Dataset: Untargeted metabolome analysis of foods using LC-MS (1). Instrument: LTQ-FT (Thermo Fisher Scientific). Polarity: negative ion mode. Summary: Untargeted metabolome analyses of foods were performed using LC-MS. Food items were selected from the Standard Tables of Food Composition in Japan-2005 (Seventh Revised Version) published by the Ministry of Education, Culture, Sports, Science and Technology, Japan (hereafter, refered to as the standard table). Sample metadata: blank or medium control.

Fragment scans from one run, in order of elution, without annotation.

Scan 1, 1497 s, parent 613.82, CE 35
604.38 100
595.45 94
545.91 50
582.94 47
596.09 39
590.80 26
567.38 24
568.09 22
608.53 9
596.81 8
558.95 8
524.28 7
568.71 7
591.48 6
570.54 5
507.75 5

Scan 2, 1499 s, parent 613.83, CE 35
567.91 100
573.92 62
602.86 56
591.06 47
604.61 43
581.50 39
563.78 37
529.97 26
569.32 26
595.05 16
582.95 16
399.65 12
544.07 10
396.35 10
545.97 9
562.73 7
552.90 7

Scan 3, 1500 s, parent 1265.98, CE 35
1105.88 100

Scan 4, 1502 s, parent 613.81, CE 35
566.97 100
596.36 68
602.34 61
598.72 55
268.95 33
577.88 30
595.75 19
604.46 14
466.92 13
524.02 13
483.62 10
536.82 10
480.28 10
581.17 9
441.22 9

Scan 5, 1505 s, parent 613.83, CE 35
604.40 100
595.44 71
526.22 60
567.47 42
569.23 38
605.04 22
590.42 22
523.84 21
605.80 19
515.34 14
585.65 14

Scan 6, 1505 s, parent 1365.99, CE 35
1206.12 100

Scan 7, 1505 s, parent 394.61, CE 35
315.89 100
384.98 63
350.95 60
376.76 48
231.88 42
303.34 40
349.33 37
358.97 37
265.47 29
235.20 28
380.19 20
350.04 20

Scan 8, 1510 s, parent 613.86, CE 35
604.44 100
591.22 88
545.88 42
567.74 40
561.00 29
570.76 21
467.30 21
541.89 17
525.96 15
595.74 15
521.05 11
464.58 11
564.94 11

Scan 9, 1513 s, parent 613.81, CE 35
545.76 100
603.50 86
551.97 76
591.64 43
577.83 34
541.60 34
568.04 34
576.95 25
595.39 23
606.96 19
505.84 17
525.82 14
569.24 11

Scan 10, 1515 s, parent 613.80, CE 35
595.83 100
567.84 83
572.62 55
523.67 47
585.71 43
600.01 33
586.92 25
458.88 23
581.64 20
605.17 19
517.61 18
594.91 17
598.12 16

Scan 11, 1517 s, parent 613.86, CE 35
571.47 100
567.88 97
604.08 81
563.28 79
582.11 70
569.78 70
558.31 54
570.66 53
523.77 51
552.36 43
604.81 39
590.78 38
554.83 37
583.81 35
595.90 26
386.98 21
393.09 14
541.19 11

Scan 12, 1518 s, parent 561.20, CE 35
515.05 100
542.78 68
552.75 41
506.11 23
509.98 14
473.97 13
457.03 12
472.64 11
493.14 10
471.04 8
518.00 8
517.36 6
531.01 5
538.11 5
544.37 4

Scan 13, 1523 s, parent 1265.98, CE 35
1106.04 100
1006.21 45
1245.78 36
1236.22 35

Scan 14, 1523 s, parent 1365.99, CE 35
1206.26 100
1276.25 46
1106.10 39

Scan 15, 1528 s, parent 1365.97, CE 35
1005.83 100
1105.88 48

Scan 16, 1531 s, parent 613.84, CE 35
568.81 100
590.43 74
567.84 55
591.81 48
566.58 32
583.11 25
523.76 21
306.00 20
549.45 20
605.40 18
465.65 18
595.79 13
445.49 13

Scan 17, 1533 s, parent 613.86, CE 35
575.87 100
567.90 83
591.28 61
581.50 47
559.96 43
584.90 42
604.94 38
595.40 33
557.10 32
604.32 31
526.08 19
545.90 14
437.78 14
480.29 13
460.91 12
482.06 12
467.99 9

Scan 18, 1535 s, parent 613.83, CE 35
590.68 100
561.39 66
567.93 65
604.31 63
581.68 60
613.90 55
578.13 50
558.35 47
583.40 37
591.36 36
596.58 23
570.60 23
525.96 21
522.11 20
553.61 17
533.53 17
478.15 13
566.31 11

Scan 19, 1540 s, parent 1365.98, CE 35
622.80 100

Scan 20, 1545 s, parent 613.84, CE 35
605.06 100
604.34 70
595.25 37
568.33 20
322.79 11
523.82 7
551.36 6
613.71 4
527.47 4

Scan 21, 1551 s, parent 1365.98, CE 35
382.42 100
1205.75 65

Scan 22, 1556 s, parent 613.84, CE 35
581.78 100
525.81 71
567.68 50
576.60 45
591.19 34
596.77 31
551.91 28
590.21 27
595.99 26
558.34 24
595.39 22
604.15 20
571.56 19
569.48 17
605.13 16
480.08 14
541.41 13

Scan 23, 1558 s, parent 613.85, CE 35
604.28 100
567.96 84
595.78 60
582.64 56
577.72 56
605.63 52
585.10 50
612.22 46
560.73 34
592.35 29
591.19 17
566.95 17
525.89 16
590.13 11
570.72 10
581.85 6

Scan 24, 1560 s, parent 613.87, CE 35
590.27 100
527.26 99
567.98 90
604.15 73
542.58 69
595.87 66
591.03 65
598.59 43
593.26 30
577.61 23
551.97 20
545.96 20

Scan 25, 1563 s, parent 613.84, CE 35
591.11 100
568.79 71
573.05 50
556.46 39
479.81 26
567.89 25
595.31 25
582.33 25
607.65 25
523.84 21
493.82 20
590.30 19
569.47 17
595.94 15
496.01 14

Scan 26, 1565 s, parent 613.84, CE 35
567.95 100
614.01 54
595.25 41
497.76 37
539.82 36
595.85 36
541.51 33
584.45 31
439.31 27
570.29 16
520.74 16
517.00 15
542.74 13
523.68 7

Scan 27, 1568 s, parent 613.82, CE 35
525.80 100
590.39 82
569.70 49
595.39 36
582.97 30
604.22 28
362.62 28
523.80 22
467.85 19
598.53 18
469.76 15
567.00 13
613.61 12
481.64 10
568.03 8

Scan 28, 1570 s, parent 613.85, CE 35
567.64 100
570.06 73
544.21 70
590.37 66
593.75 53
613.55 51
582.45 50
540.15 40
581.65 39
586.99 35
323.16 32
485.43 28
525.61 26
604.64 26
596.83 24
350.05 16
590.99 14

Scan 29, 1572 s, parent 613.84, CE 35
595.56 100
578.77 60
365.48 56
567.37 55
591.46 53
590.41 46
487.50 25
541.43 24
568.13 19
569.76 18
551.80 11
598.80 10

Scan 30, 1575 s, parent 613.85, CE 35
567.87 100
590.37 59
596.18 52
549.89 35
591.31 31
524.94 26
568.92 22
467.85 22
546.68 13
555.23 11
604.31 11
357.31 10
472.26 9
545.87 7
484.05 5

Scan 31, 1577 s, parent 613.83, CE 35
572.91 100
567.72 77
578.50 60
592.31 45
569.33 23
523.42 23
571.92 22
525.54 18
596.71 17
604.94 16
526.66 13
467.63 13
475.87 12
595.15 9
522.20 8
595.84 8
195.31 8
583.85 7
461.63 6
603.30 5
547.87 5

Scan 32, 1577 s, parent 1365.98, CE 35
1106.04 100

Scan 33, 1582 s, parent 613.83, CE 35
569.73 100
604.67 64
467.94 64
497.87 56
577.88 55
567.72 55
435.72 35
584.75 32
568.43 30
466.86 29
595.70 25
590.76 24
569.10 11

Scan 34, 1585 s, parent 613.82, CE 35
599.78 100
604.36 75
607.08 68
595.61 46
590.33 45
568.67 40
567.77 39
556.05 36
524.84 26
596.75 25
570.89 25
525.79 19
561.87 16
499.85 14
554.31 13
605.47 8
610.89 7

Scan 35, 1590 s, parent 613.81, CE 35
525.53 100
568.11 80
581.11 78
583.87 76
541.92 61
474.90 57
569.43 56
595.35 51
523.97 48
579.04 39
582.28 38
613.58 27
545.90 19
591.34 18
590.34 7

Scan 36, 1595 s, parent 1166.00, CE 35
1005.91 100
906.25 13
1138.43 9
1119.45 6

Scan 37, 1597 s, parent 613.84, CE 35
590.21 100
595.44 94
566.75 54
568.06 45
588.01 35
525.63 25
517.80 18
605.38 16
471.59 16
538.99 9
485.87 5

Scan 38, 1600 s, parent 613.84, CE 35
584.83 100
575.84 68
595.77 56
573.13 52
590.76 48
567.94 46
565.99 44
559.96 36
570.20 35
549.90 31
541.06 30
557.83 26
525.89 25
604.36 18
524.35 15
596.59 12

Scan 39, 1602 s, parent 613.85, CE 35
581.83 100
561.33 75
590.22 67
589.46 63
595.84 61
583.06 51
596.79 39
567.99 38
603.25 34
523.90 32
465.42 31
605.21 29
571.43 24
569.78 24
585.14 20

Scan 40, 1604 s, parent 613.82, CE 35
595.77 100
567.99 62
567.19 24
579.93 20
525.94 17
591.73 15

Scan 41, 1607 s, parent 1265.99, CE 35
1106.08 100
497.90 16

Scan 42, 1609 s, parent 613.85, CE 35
555.30 100
539.93 90
569.64 82
567.80 52
518.96 48
557.95 41
570.81 40
549.96 24
563.23 17
523.91 12
527.69 9
599.77 9

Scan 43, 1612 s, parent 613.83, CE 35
577.65 100
555.24 89
591.40 85
604.45 81
605.43 78
529.44 71
567.94 54
552.82 49
527.24 26
523.93 22
511.91 19
570.95 19
481.54 18
525.90 18
569.51 18
467.99 16
568.78 13

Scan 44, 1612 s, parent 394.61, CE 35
386.17 100
189.15 87
376.66 81
350.59 53
307.11 48
348.97 45
333.07 39
322.27 37
204.83 34
349.91 29
299.06 25
327.06 22
378.19 22
344.02 21

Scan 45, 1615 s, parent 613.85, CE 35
567.84 100
596.41 62
604.75 41
582.80 29
526.73 20
590.48 18
595.25 18
451.72 17
613.62 17
525.76 13

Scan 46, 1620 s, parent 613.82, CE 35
613.88 100
568.06 63
604.75 63
591.02 51
571.91 45
570.03 39
537.87 25
595.85 16
593.70 14
556.99 13
522.46 9
525.73 8

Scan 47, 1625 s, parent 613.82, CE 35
569.26 100
508.07 19

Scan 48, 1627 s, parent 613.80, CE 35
567.71 100
591.29 98
575.37 72
568.60 60
569.41 43
595.81 31
546.05 29
558.91 26
435.03 21
571.80 20
523.74 18
525.40 18
521.04 17
467.72 16
539.86 13
338.85 11
527.67 10

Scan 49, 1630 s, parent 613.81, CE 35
591.47 100
581.11 63
525.88 59
595.94 54
191.08 50
568.48 45
588.72 32
523.33 22
586.13 20
569.51 18
605.08 16
555.99 15
606.78 15
412.21 12
544.84 10
604.01 7

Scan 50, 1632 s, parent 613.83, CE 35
569.19 100
581.82 65
561.42 65
590.19 65
545.73 55
591.40 32
604.37 28
567.96 19
570.43 16
550.03 14
567.05 13
466.95 11
525.87 7
593.34 6

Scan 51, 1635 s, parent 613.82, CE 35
569.93 100
590.04 73
584.69 71
595.75 49
526.05 42
561.25 42
556.46 36
598.60 28
571.57 28
568.72 24
550.99 17
538.66 17
466.77 16
523.75 15
567.94 15
576.65 12

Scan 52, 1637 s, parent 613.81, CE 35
567.78 100
604.77 80
568.80 72
594.95 70
590.72 64
581.48 42
503.92 38
523.88 29
547.80 17

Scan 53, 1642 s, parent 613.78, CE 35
595.87 100
596.85 62
567.81 40
566.75 34
604.79 29
514.02 24
590.49 23
539.61 23
549.88 23
591.23 19
538.83 18
605.49 16
577.32 13
481.36 8

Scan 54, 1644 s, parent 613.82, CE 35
590.54 100
595.99 71
473.49 38
466.68 33
495.77 18
454.34 13
567.47 10
566.48 9
606.92 9
578.11 7
586.65 6

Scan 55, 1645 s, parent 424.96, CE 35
406.83 100
415.27 27
353.18 21
356.64 18

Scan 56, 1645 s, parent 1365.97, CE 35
1347.11 100

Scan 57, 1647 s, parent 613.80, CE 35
590.45 100
548.37 93
595.83 57
526.10 45
567.92 34
533.45 17
526.80 11
468.20 7

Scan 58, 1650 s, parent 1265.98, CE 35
1106.10 100
1246.87 9
823.91 6
1246.14 4
974.10 3

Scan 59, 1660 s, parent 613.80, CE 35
591.82 100
591.02 52
568.01 49
595.21 39
553.98 21
569.75 21
570.47 17
582.47 17
553.21 11
525.63 11
596.47 8
567.23 6
577.84 6
586.85 5
545.69 4
590.16 3
536.85 2

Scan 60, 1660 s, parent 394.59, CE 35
350.97 100
349.15 75
349.91 57
384.97 50
352.98 47
306.88 36
376.12 32
362.90 31
347.87 31
236.85 24
372.08 18
240.54 12
343.76 10
358.98 6

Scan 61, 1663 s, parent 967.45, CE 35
935.79 100
876.79 28
907.54 19
947.85 10
923.14 7

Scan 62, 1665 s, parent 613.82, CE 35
591.00 100
583.44 95
613.85 75
595.66 55
581.18 49
597.97 47
592.39 31
555.10 29
551.91 18
567.07 17
588.05 12
569.67 11
568.32 11
468.22 11
588.84 11

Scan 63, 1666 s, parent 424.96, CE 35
378.90 100
401.50 61
351.09 51
397.94 39
380.85 36
407.36 28
361.87 26
190.83 25
415.93 25
422.77 25
293.03 24
366.18 23
379.74 23
368.79 23
356.92 21
377.69 20
370.78 17
372.43 17
416.61 15
352.83 12
321.21 11
408.35 8
